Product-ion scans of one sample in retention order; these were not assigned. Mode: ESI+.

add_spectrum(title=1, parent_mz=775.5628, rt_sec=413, peak_list={89.0587: 7, 133.0847: 5, 255.2317: 100, 256.2354: 17, 757.5314: 5, 775.5633: 17})

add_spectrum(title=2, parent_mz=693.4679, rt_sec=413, peak_list={691.4614: 100, 693.4673: 10})

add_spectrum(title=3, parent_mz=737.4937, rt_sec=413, peak_list={735.4875: 100, 737.4932: 10})

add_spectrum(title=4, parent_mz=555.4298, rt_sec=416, peak_list={133.0852: 3, 255.2320: 100, 256.2351: 18, 537.3998: 15, 538.4048: 5, 555.4301: 6})

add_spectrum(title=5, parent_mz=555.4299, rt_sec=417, peak_list={255.2319: 100, 256.2351: 18, 537.4000: 23, 538.4031: 7, 555.4297: 10})

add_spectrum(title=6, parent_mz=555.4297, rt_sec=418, peak_list={255.2320: 100, 256.2354: 17, 537.3998: 15, 538.4042: 4, 555.4277: 6})

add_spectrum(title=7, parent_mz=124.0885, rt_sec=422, peak_list={84.0441: 4, 124.0863: 100})

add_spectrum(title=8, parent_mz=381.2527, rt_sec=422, peak_list={81.0681: 33, 99.0436: 34, 173.1020: 39, 179.1826: 45, 199.1069: 38, 222.1654: 42, 223.1267: 33, 229.1775: 53, 254.1467: 37, 255.2314: 37, 256.2376: 100, 291.2294: 32, 301.2560: 37, 321.2372: 55})

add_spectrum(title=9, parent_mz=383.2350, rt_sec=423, peak_list={81.0669: 49, 85.1105: 73, 121.0633: 53, 125.0982: 89, 175.1104: 49, 183.1002: 53, 197.9746: 82, 239.0847: 62, 291.2363: 53, 325.2555: 80, 327.1960: 56, 359.2971: 62, 381.1928: 73, 381.2584: 100})

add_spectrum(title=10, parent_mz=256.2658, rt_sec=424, peak_list={88.0720: 1, 111.1144: 1, 120.8800: 1, 123.0810: 1, 125.0416: 2, 125.1333: 1, 133.0887: 1, 204.8336: 1, 214.2551: 2, 223.2045: 3, 230.7932: 2, 252.3062: 1, 256.2632: 100})

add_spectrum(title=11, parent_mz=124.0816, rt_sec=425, peak_list={83.0580: 3, 84.0423: 4, 84.9609: 3, 107.0579: 2, 124.0848: 100})

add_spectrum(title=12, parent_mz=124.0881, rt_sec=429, peak_list={83.0608: 3, 124.0869: 100})

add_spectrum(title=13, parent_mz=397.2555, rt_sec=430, peak_list={85.1009: 8, 150.1353: 8, 161.1307: 5, 163.1488: 5, 185.1316: 4, 247.2387: 4, 251.0685: 4, 255.1608: 5, 267.2732: 9, 301.2632: 10, 354.2729: 5, 357.2257: 5, 395.3593: 5, 397.2545: 100})

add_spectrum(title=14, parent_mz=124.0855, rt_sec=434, peak_list={97.0752: 4, 124.0866: 100})

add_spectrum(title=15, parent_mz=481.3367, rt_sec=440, peak_list={80.0542: 4, 87.0454: 6, 89.0589: 24, 133.0857: 19, 177.1110: 16, 283.2631: 100, 284.2663: 33, 285.2673: 3})

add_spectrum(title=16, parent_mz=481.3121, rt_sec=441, peak_list={87.0432: 3, 89.0584: 19, 133.0853: 20, 177.1129: 11, 221.1368: 3, 239.2361: 5, 283.2635: 80, 284.2671: 13, 481.3078: 100})

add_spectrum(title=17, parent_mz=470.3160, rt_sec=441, peak_list={85.1004: 5, 89.0572: 6, 133.0856: 4, 149.1298: 4, 166.0908: 4, 177.1130: 4, 210.1120: 4, 232.1224: 4, 239.2371: 15, 283.2639: 100, 284.2244: 3, 284.2644: 14, 285.2667: 5, 470.3104: 16})

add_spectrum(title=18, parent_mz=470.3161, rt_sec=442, peak_list={89.0583: 8, 95.0841: 4, 133.0841: 7, 166.0859: 3, 239.2358: 10, 283.2620: 100, 284.2670: 17, 470.3163: 14})

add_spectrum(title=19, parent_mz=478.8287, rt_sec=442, peak_list={80.0545: 4, 89.0586: 12, 133.0869: 11, 177.1119: 10, 239.2350: 8, 283.2640: 100, 284.2664: 22, 470.3158: 3, 470.8186: 4})

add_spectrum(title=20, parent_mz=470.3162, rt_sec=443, peak_list={81.0693: 6, 89.0597: 4, 95.0860: 4, 133.0850: 8, 177.1118: 4, 221.1401: 5, 239.2354: 9, 283.2627: 100, 284.2652: 13, 397.2598: 3, 470.3150: 6})

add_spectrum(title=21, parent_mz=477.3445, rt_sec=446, peak_list={158.0412: 7, 177.1091: 9, 199.1404: 6, 231.1635: 5, 255.2315: 100, 256.2415: 13, 257.2435: 7, 283.2596: 7, 284.2657: 5, 303.2269: 5, 309.7788: 6, 357.1858: 7, 435.1740: 5, 474.3634: 5})

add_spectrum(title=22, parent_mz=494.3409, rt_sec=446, peak_list={89.0584: 22, 124.1157: 10, 133.0851: 49, 161.0623: 10, 177.1287: 13, 178.1640: 10, 199.1285: 10, 255.2307: 100, 256.2348: 12, 277.1929: 12, 283.2652: 13, 284.2734: 11, 309.2811: 89, 357.3453: 12})

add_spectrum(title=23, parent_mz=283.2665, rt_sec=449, peak_list={81.0690: 1, 83.0843: 2, 85.0948: 1, 97.1017: 2, 99.1190: 2, 137.1277: 1, 177.1096: 1, 189.2324: 1, 195.1772: 1, 210.8739: 1, 229.1004: 1, 242.2858: 1, 281.7124: 1, 283.2628: 100})

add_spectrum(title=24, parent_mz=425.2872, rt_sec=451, peak_list={103.0382: 3, 105.0682: 3, 193.1951: 5, 235.1853: 4, 255.2350: 3, 256.2405: 3, 281.2231: 3, 304.3026: 3, 322.3151: 4, 423.2606: 4, 425.2910: 100})

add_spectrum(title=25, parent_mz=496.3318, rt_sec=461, peak_list={90.0616: 11, 133.0851: 19, 134.0921: 10, 220.9482: 13, 255.2292: 9, 283.2683: 13, 359.1790: 10, 375.3325: 9, 449.3442: 11, 477.3782: 11, 485.3405: 16, 494.4641: 9, 494.5654: 63, 496.3335: 100})

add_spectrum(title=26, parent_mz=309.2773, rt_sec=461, peak_list={81.0739: 12, 95.0825: 10, 98.9846: 10, 121.1014: 9, 203.1062: 11, 204.8896: 7, 214.1039: 9, 254.8817: 10, 291.2654: 5, 309.2734: 100})

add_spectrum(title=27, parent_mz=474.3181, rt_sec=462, peak_list={124.0857: 9, 166.0898: 6, 176.1476: 6, 210.1176: 5, 255.2280: 15, 263.1549: 6, 283.2706: 20, 309.2800: 100, 310.2776: 14, 459.3724: 34, 463.8144: 7, 471.3342: 14, 472.3385: 6, 474.3112: 31})

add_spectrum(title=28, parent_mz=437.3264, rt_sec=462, peak_list={98.9816: 12, 108.0889: 4, 123.1152: 3, 133.0798: 4, 195.1683: 3, 267.1687: 4, 273.1154: 3, 295.2537: 3, 312.8212: 3, 318.1634: 3, 377.2650: 4, 379.2036: 3, 435.3147: 5, 437.3235: 100})

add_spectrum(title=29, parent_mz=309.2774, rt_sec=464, peak_list={81.0697: 7, 201.8567: 6, 211.8780: 6, 249.2208: 6, 258.8536: 6, 264.0665: 11, 307.1596: 5, 307.2297: 5, 307.3137: 6, 309.2813: 100})

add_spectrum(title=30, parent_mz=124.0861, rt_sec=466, peak_list={83.0585: 3, 124.0869: 100})

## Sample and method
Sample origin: Homo sapiens
Acquired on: maXis
Study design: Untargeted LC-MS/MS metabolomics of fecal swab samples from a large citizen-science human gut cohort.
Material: feces
Extract: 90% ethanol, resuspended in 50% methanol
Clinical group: unhealthy (not otherwise specified)
Project: AmericanGut3K dataset
